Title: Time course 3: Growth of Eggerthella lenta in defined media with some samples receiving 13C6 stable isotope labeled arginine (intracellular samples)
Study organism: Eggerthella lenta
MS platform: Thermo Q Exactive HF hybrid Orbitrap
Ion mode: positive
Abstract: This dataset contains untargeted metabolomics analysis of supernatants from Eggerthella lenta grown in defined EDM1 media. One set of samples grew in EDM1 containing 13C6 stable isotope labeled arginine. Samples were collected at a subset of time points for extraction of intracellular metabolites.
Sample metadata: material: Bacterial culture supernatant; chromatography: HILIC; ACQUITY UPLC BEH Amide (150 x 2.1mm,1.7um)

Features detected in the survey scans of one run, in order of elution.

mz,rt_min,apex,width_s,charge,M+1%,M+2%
128.082,5.17,4.7e4,14,-,-,-
80.050,5.17,3.9e4,14,-,-,-
146.097,5.17,2.7e4,6,-,-,-
214.972,5.18,1.8e5,10,-,-,-
142.004,5.18,1.6e5,5,-,-,-
227.220,5.18,4.3e4,5,-,-,-
68.994,5.18,3.5e4,2,-,-,-
213.213,5.19,1.8e5,9,-,-,-
99.014,5.19,1.6e5,11,-,-,-
214.978,5.19,8.6e4,13,-,-,-
198.196,5.19,8.6e4,7,-,-,-
213.207,5.19,8.1e4,5,-,-,-
277.860,5.19,6.5e4,30,-,-,-
197.002,5.19,4.6e4,21,-,-,-
140.967,5.19,4.5e4,8,-,-,-
99.092,5.19,4.1e4,59,-,-,-
632.394,5.19,4.1e4,6,-,-,-
81.045,5.19,3.2e4,7,-,-,-
88.022,5.19,3.0e4,7,-,-,-
195.399,5.19,3.0e4,3,-,-,-
214.060,5.20,7.4e4,3,-,-,-
154.967,5.20,4.2e4,19,-,-,-
109.076,5.20,3.6e4,11,-,-,-
198.134,5.20,3.6e4,11,-,-,-
300.202,5.20,3.4e4,8,-,-,-
140.127,5.20,3.0e4,3,-,-,-
214.123,5.21,7.6e4,13,-,-,-
214.047,5.21,3.1e4,2,-,-,-
639.733,5.21,2.5e4,5,-,-,-
632.228,5.22,5.7e4,10,-,-,-
89.071,5.22,2.8e4,2,-,-,-
144.113,5.23,3.2e4,16,-,-,-
78.042,5.25,5.2e4,4,-,-,-
171.113,5.25,4.0e4,5,-,-,-
157.097,5.25,3.9e4,9,-,-,-
154.123,5.25,3.5e4,30,-,-,-
116.090,5.25,3.5e4,19,-,-,-
149.023,5.25,3.2e4,13,-,-,-
165.139,5.25,2.9e4,6,-,-,-
91.042,5.25,2.7e4,15,-,-,-
182.976,5.26,1.4e5,23,-,-,-
99.014,5.26,1.1e5,4,-,-,-
109.022,5.26,9.1e4,16,-,-,-
143.118,5.26,6.4e4,12,-,-,-
168.920,5.26,4.1e4,11,-,-,-
142.000,5.26,3.6e4,137,-,-,-
184.145,5.26,3.4e4,4,-,-,-
142.004,5.27,1.7e5,8,-,-,-
74.094,5.27,1.5e5,20,-,-,-
215.104,5.27,1.2e5,14,-,-,-
196.184,5.27,9.2e4,28,-,-,-
141.967,5.27,7.0e4,12,-,-,-
144.138,5.27,4.0e4,16,-,-,-
106.050,5.27,2.8e4,3,-,-,-
73.065,5.28,3.1e5,34,-,-,-
148.097,5.28,1.9e5,6,-,-,-
196.220,5.28,8.0e4,55,-,-,-
173.128,5.28,3.8e4,13,-,-,-
126.968,5.28,3.7e4,4,-,-,-
208.170,5.28,3.7e4,13,-,-,-
164.107,5.28,2.9e4,12,-,-,-
124.112,5.28,2.6e4,3,-,-,-
196.180,5.29,1.9e5,13,-,-,-
198.196,5.29,8.4e4,15,-,-,-
190.123,5.29,5.5e4,18,-,-,-
94.065,5.29,4.1e4,53,-,-,-
363.790,5.29,3.2e4,8,-,-,-
420.319,5.29,2.6e4,3,-,-,-
120.104,5.30,1.9e5,59,-,-,-
99.014,5.30,1.3e5,3,-,-,-
125.090,5.30,8.0e4,57,-,-,-
214.046,5.30,7.1e4,3,-,-,-
69.045,5.30,3.5e4,6,-,-,-
230.248,5.30,3.4e4,6,-,-,-
131.118,5.31,3.1e5,63,-,-,-
130.086,5.31,2.2e5,68,-,-,-
141.928,5.31,5.0e4,12,-,-,-
159.027,5.31,4.5e4,6,-,-,-
407.823,5.31,4.3e4,31,-,-,-
320.884,5.31,4.0e4,99,-,-,-
642.625,5.31,3.2e4,25,-,-,-
214.129,5.32,7.4e4,4,-,-,-
115.095,5.32,3.9e4,29,-,-,-
432.823,5.32,3.8e4,11,-,-,-
651.680,5.32,3.7e4,5,-,-,-
132.066,5.32,3.7e4,47,-,-,-
145.979,5.32,2.9e4,4,-,-,-
309.895,5.32,2.8e4,5,-,-,-
78.042,5.33,5.5e4,7,-,-,-
195.994,5.33,5.0e4,70,-,-,-
100.510,5.33,3.4e4,12,-,-,-
200.074,5.34,5.4e4,34,-,-,-
231.103,5.34,5.0e4,5,-,-,-
313.929,5.34,3.4e4,7,-,-,-
160.031,5.34,3.2e4,12,-,-,-
198.237,5.34,2.8e4,6,-,-,-
171.113,5.34,2.7e4,3,-,-,-
101.079,5.35,1.5e5,87,-,-,-
231.130,5.35,6.3e4,7,-,-,-
141.929,5.35,4.4e4,17,-,-,-
126.055,5.35,3.0e4,7,-,-,-
316.797,5.35,3.0e4,6,-,-,-
198.177,5.37,2.8e5,16,-,-,-
214.067,5.37,1.7e5,4,-,-,-
198.160,5.37,6.2e4,32,-,-,-
143.154,5.37,2.9e4,4,-,-,-
146.096,5.37,2.8e4,10,-,-,-
144.989,5.37,2.7e4,4,-,-,-
196.161,5.38,2.5e5,6,-,-,-
141.954,5.38,1.4e5,10,-,-,-
133.927,5.38,4.0e4,12,-,-,-
181.134,5.38,3.5e4,5,-,-,-
237.232,5.38,3.4e4,9,-,-,-
225.205,5.38,3.0e4,8,-,-,-
112.018,5.38,2.6e4,5,-,-,-
196.152,5.39,1.1e5,14,-,-,-
130.050,5.39,9.3e4,64,-,-,-
101.096,5.39,6.8e4,37,-,-,-
202.180,5.39,6.5e4,3,-,-,-
141.948,5.39,6.0e4,7,-,-,-
190.123,5.39,5.0e4,47,-,-,-
159.026,5.39,5.0e4,5,-,-,-
542.700,5.39,4.9e4,2,-,-,-
182.970,5.39,4.4e4,11,-,-,-
109.076,5.39,3.3e4,5,-,-,-
149.023,5.39,3.3e4,4,-,-,-
156.138,5.39,2.9e4,10,-,-,-
481.726,5.39,2.7e4,5,-,-,-
143.959,5.40,3.0e5,10,-,-,-
371.316,5.40,5.8e4,19,-,-,-
106.050,5.40,3.6e4,10,-,-,-
176.144,5.40,3.6e4,5,-,-,-
536.166,5.40,3.2e4,7,-,-,-
394.353,5.40,3.1e4,12,-,-,-
214.112,5.41,2.5e5,5,-,-,-
142.004,5.41,1.9e5,20,-,-,-
214.060,5.41,1.1e5,12,-,-,-
97.076,5.41,7.6e4,42,-,-,-
198.134,5.41,3.7e4,10,-,-,-
99.948,5.41,3.5e4,13,-,-,-
210.185,5.41,3.3e4,19,-,-,-
89.071,5.41,2.9e4,8,-,-,-
106.086,5.41,2.6e4,21,-,-,-
127.073,5.42,4.2e4,3,-,-,-
61.048,5.43,3.5e4,31,-,-,-
74.099,5.44,1.4e5,3,-,-,-
136.062,5.45,1.4e5,50,-,-,-
214.977,5.45,9.3e4,7,-,-,-
198.196,5.45,8.3e4,10,-,-,-
230.247,5.45,4.3e4,5,-,-,-
354.769,5.45,3.8e4,9,-,-,-
183.001,5.45,3.5e4,8,-,-,-
437.179,5.45,3.0e4,8,-,-,-
147.952,5.45,2.6e4,8,-,-,-
214.050,5.46,5.5e4,4,-,-,-
73.089,5.46,3.4e4,28,-,-,-
179.064,5.46,3.0e4,12,-,-,-
628.885,5.46,2.6e4,7,-,-,-
214.067,5.47,2.3e5,6,-,-,-
213.969,5.47,4.9e4,11,-,-,-
316.797,5.47,2.8e4,5,-,-,-
196.161,5.48,2.4e5,4,-,-,-
213.207,5.48,1.1e5,9,-,-,-
196.121,5.48,7.7e4,8,-,-,-
606.369,5.48,6.1e4,4,2,57,-
184.145,5.48,4.1e4,19,-,-,-
136.062,5.49,1.3e5,23,-,-,-
562.344,5.49,8.7e4,5,-,-,-
650.396,5.49,4.6e4,7,-,-,-
76.076,5.49,4.3e4,6,-,-,-
184.134,5.49,3.3e4,7,-,-,-
91.042,5.49,2.7e4,4,-,-,-
200.185,5.49,2.7e4,4,-,-,-
214.151,5.50,2.1e5,4,-,-,-
215.104,5.50,1.3e5,11,-,-,-
197.168,5.50,9.9e4,20,-,-,-
254.223,5.50,6.4e4,39,-,-,-
233.122,5.50,5.1e4,4,-,-,-
178.035,5.50,4.6e4,58,-,-,-
237.232,5.50,3.6e4,5,-,-,-
118.968,5.50,2.8e4,9,-,-,-
80.050,5.51,3.3e4,27,-,-,-
432.823,5.51,2.6e4,5,-,-,-
540.331,5.52,3.6e4,21,-,-,-
60.058,5.53,1.4e5,24,-,-,-
141.953,5.53,1.1e5,7,-,-,-
182.976,5.53,1.0e5,18,-,-,-
355.877,5.53,6.2e4,48,-,-,-
584.357,5.53,6.1e4,20,-,-,-
343.212,5.53,4.8e4,44,-,-,-
206.067,5.53,4.2e4,21,-,-,-
141.969,5.53,3.8e4,4,-,-,-
171.113,5.53,3.7e4,48,-,-,-
154.045,5.53,3.2e4,9,-,-,-
60.081,5.53,2.6e4,5,-,-,-
196.180,5.54,2.1e5,32,-,-,-
196.156,5.54,1.1e5,8,-,-,-
141.952,5.54,9.4e4,26,-,-,-
392.247,5.54,7.0e4,19,-,-,-
99.014,5.54,6.8e4,12,-,-,-
231.130,5.54,6.3e4,13,-,-,-
196.153,5.54,5.7e4,9,-,-,-
159.027,5.55,4.4e4,11,-,-,-
562.845,5.55,3.7e4,7,-,-,-
160.116,5.55,3.6e4,29,-,-,-
160.031,5.55,3.2e4,6,-,-,-
197.129,5.55,2.8e4,13,-,-,-
203.125,5.55,2.5e4,8,-,-,-
165.139,5.56,3.4e4,8,-,-,-
156.114,5.56,2.7e4,5,-,-,-
106.050,5.56,2.6e4,7,-,-,-
182.995,5.57,7.7e4,17,-,-,-
354.770,5.57,4.0e4,10,-,-,-
93.040,5.57,3.2e4,9,-,-,-
90.091,5.58,1.7e5,5,-,-,-
179.064,5.58,3.1e4,17,-,-,-
129.122,5.58,2.9e4,29,-,-,-
132.121,5.58,2.7e4,9,-,-,-
233.122,5.59,6.2e4,69,-,-,-
214.978,5.59,4.1e4,4,-,-,-
214.209,5.59,3.9e4,7,-,-,-
213.207,5.60,4.7e4,4,-,-,-
214.043,5.60,4.0e4,13,-,-,-
188.107,5.60,3.0e4,8,-,-,-
219.048,5.61,6.4e4,13,-,-,-
139.999,5.61,4.0e4,19,-,-,-
135.102,5.61,3.6e4,22,-,-,-
332.912,5.61,3.0e4,6,-,-,-
438.379,5.62,2.6e4,3,-,-,-
88.076,5.63,3.2e5,55,-,-,-
231.103,5.63,6.6e4,15,-,-,-
237.233,5.63,3.5e4,4,-,-,-
404.817,5.63,3.5e4,14,-,-,-
336.803,5.63,2.9e4,10,-,-,-
87.093,5.63,2.7e4,5,-,-,-
433.332,5.63,2.6e4,8,-,-,-
225.205,5.63,2.6e4,6,-,-,-
214.034,5.64,3.1e5,10,-,-,-
214.122,5.64,9.1e4,8,-,-,-
88.095,5.64,8.6e4,62,-,-,-
196.152,5.64,6.7e4,14,-,-,-
437.796,5.64,4.2e4,57,-,-,-
215.104,5.65,1.2e5,17,-,-,-
214.056,5.65,8.4e4,9,-,-,-
183.124,5.65,3.5e4,8,-,-,-
196.184,5.66,8.5e4,48,-,-,-
213.975,5.67,5.0e4,19,-,-,-
126.055,5.67,2.9e4,15,-,-,-
146.097,5.67,2.7e4,7,-,-,-
198.177,5.68,3.0e5,5,-,-,-
114.066,5.68,1.6e5,92,-,-,-
158.024,5.68,1.1e5,26,-,-,-
197.168,5.68,1.0e5,19,-,-,-
126.103,5.68,9.4e4,105,-,-,-
78.042,5.68,5.1e4,7,-,-,-
149.023,5.68,4.5e4,27,-,-,-
212.165,5.68,3.8e4,5,-,-,-
157.097,5.68,3.6e4,21,-,-,-
562.846,5.68,3.2e4,4,-,-,-
518.317,5.68,3.1e4,8,-,-,-
121.088,5.68,3.0e4,14,-,-,-
140.127,5.68,3.0e4,39,-,-,-
173.128,5.68,3.0e4,32,-,-,-
153.102,5.68,2.7e4,11,-,-,-
197.002,5.68,2.5e4,9,-,-,-
87.044,5.69,3.0e4,25,-,-,-
300.202,5.69,3.0e4,12,-,-,-
89.071,5.69,2.9e4,25,-,-,-
196.144,5.69,2.9e4,7,-,-,-
313.143,5.70,6.9e4,43,-,-,-
214.044,5.70,4.5e4,10,-,-,-
276.897,5.70,3.7e4,19,-,-,-
198.177,5.71,2.5e5,6,-,-,-
142.004,5.71,1.9e5,87,-,-,-
214.053,5.71,7.5e4,15,-,-,-
99.014,5.71,6.0e4,5,-,-,-
241.228,5.71,4.4e4,18,-,-,-
536.165,5.71,3.7e4,26,-,-,-
140.967,5.71,3.2e4,9,-,-,-
341.924,5.71,2.9e4,6,-,-,-
214.211,5.71,2.9e4,3,-,-,-
304.892,5.71,2.8e4,4,-,-,-
182.165,5.72,9.0e4,64,-,-,-
144.138,5.72,3.4e4,58,-,-,-
198.237,5.72,3.2e4,16,-,-,-
540.331,5.72,3.2e4,3,-,-,-
174.113,5.72,2.8e4,3,-,-,-
113.107,5.73,1.7e5,83,-,-,-
196.153,5.73,5.4e4,5,-,-,-
214.137,5.73,4.5e4,7,-,-,-
168.920,5.73,3.7e4,24,-,-,-
106.050,5.73,3.3e4,9,-,-,-
74.094,5.74,1.2e5,14,-,-,-
214.040,5.74,5.5e4,10,-,-,-
214.977,5.75,9.5e4,7,-,-,-
214.119,5.76,1.2e5,9,-,-,-
198.196,5.76,7.2e4,4,-,-,-
234.956,5.76,4.0e4,21,-,-,-
394.352,5.76,2.7e4,6,-,-,-
214.067,5.77,2.0e5,12,-,-,-
197.168,5.77,9.2e4,18,-,-,-
240.207,5.77,7.2e4,70,-,-,-
93.040,5.77,3.1e4,8,-,-,-
153.102,5.77,3.0e4,10,-,-,-
73.089,5.78,2.8e4,12,-,-,-
91.042,5.78,2.8e4,15,-,-,-
214.031,5.79,3.2e5,10,1,12,-
196.180,5.79,1.9e5,36,-,-,-
99.014,5.79,5.2e4,8,-,-,-
106.050,5.79,3.9e4,13,-,-,-
60.058,5.80,1.2e5,7,-,-,-
114.967,5.80,3.2e4,9,-,-,-
215.104,5.82,1.1e5,21,-,-,-
214.130,5.82,1.0e5,10,-,-,-
214.047,5.82,5.8e4,5,-,-,-
200.074,5.82,4.9e4,17,-,-,-
194.159,5.82,3.7e4,7,-,-,-
95.060,5.82,3.6e4,12,-,-,-
184.134,5.82,3.1e4,8,-,-,-
165.139,5.82,2.9e4,5,-,-,-
145.134,5.82,2.6e4,5,-,-,-
198.177,5.83,2.9e5,12,-,-,-
100.932,5.83,8.5e4,18,-,-,-
198.134,5.83,3.9e4,38,-,-,-
220.181,5.83,3.7e4,4,-,-,-
146.027,5.83,3.2e4,28,-,-,-
231.103,5.85,5.4e4,3,-,-,-
197.129,5.85,3.4e4,4,-,-,-
196.222,5.85,6.2e4,4,-,-,-
324.184,5.85,4.4e4,26,-,-,-
157.097,5.85,2.9e4,15,-,-,-
154.123,5.85,2.9e4,18,-,-,-
241.228,5.86,4.2e4,10,-,-,-
366.798,5.86,2.9e4,12,-,-,-
158.024,5.87,1.2e5,5,-,-,-
141.965,5.87,5.9e4,7,-,-,-
158.035,5.87,4.2e4,6,-,-,-
628.383,5.87,3.0e4,17,-,-,-
157.020,5.87,2.9e4,14,-,-,-
196.943,5.87,2.9e4,4,-,-,-
214.034,5.88,2.9e5,4,-,-,-
196.119,5.88,7.2e4,28,-,-,-
74.085,5.88,6.1e4,7,-,-,-
562.845,5.88,2.9e4,12,-,-,-
65.026,5.88,2.8e4,6,-,-,-
180.150,5.88,2.8e4,12,-,-,-
176.144,5.88,2.7e4,11,-,-,-
214.050,5.90,6.8e4,10,-,-,-
214.139,5.90,5.4e4,7,-,-,-
606.871,5.90,2.7e4,4,-,-,-
223.054,5.91,4.4e4,13,-,-,-
354.769,5.91,4.1e4,48,-,-,-
210.185,5.91,3.3e4,10,-,-,-
156.113,5.91,3.1e4,27,-,-,-
88.089,5.91,3.1e4,19,-,-,-
272.143,5.91,2.7e4,6,-,-,-
482.405,5.91,2.6e4,5,-,-,-
158.165,5.93,1.1e5,59,-,-,-
584.357,5.93,5.5e4,5,-,-,-
77.037,5.94,9.2e4,9,-,-,-
196.152,5.94,7.6e4,8,-,-,-
294.174,5.94,4.7e4,32,-,-,-
438.379,5.94,3.1e4,4,-,-,-
193.143,5.94,3.0e4,7,-,-,-
464.723,5.94,2.9e4,3,-,-,-
116.090,5.94,2.8e4,19,-,-,-
314.181,5.94,1.9e5,5,-,-,-
215.105,5.94,1.2e5,11,-,-,-
140.996,5.94,1.2e5,18,-,-,-
76.039,5.94,6.7e4,60,-,-,-
165.139,5.94,3.2e4,14,-,-,-
73.089,5.94,2.7e4,9,-,-,-
196.161,5.95,2.6e5,27,-,-,-
196.156,5.95,9.2e4,9,-,-,-
154.134,5.95,4.5e4,8,-,-,-
120.104,5.97,1.7e5,9,-,-,-
214.064,5.97,1.7e5,10,-,-,-
196.187,5.97,6.5e4,6,-,-,-
208.170,5.97,4.5e4,12,-,-,-
168.920,5.97,3.8e4,20,-,-,-
115.095,5.97,3.7e4,12,-,-,-
174.113,5.97,2.9e4,11,-,-,-
185.983,5.97,2.8e4,5,-,-,-
74.094,5.98,1.2e5,14,-,-,-
258.127,5.98,7.3e4,34,-,-,-
227.220,5.98,4.4e4,21,-,-,-
73.089,5.98,3.1e4,5,-,-,-
200.185,5.98,2.6e4,7,-,-,-
214.150,5.99,2.3e5,9,-,-,-
214.972,5.99,2.0e5,9,-,-,-
213.968,5.99,4.3e4,23,-,-,-
195.400,5.99,3.9e4,13,-,-,-
74.060,6.00,1.1e5,95,-,-,-
214.978,6.00,7.7e4,11,-,-,-
154.967,6.00,3.3e4,35,-,-,-
196.151,6.01,7.0e4,12,-,-,-
74.109,6.01,5.6e4,4,-,-,-
460.780,6.01,2.6e4,7,-,-,-
198.177,6.02,2.2e5,4,-,-,-
197.168,6.02,1.1e5,29,-,-,-
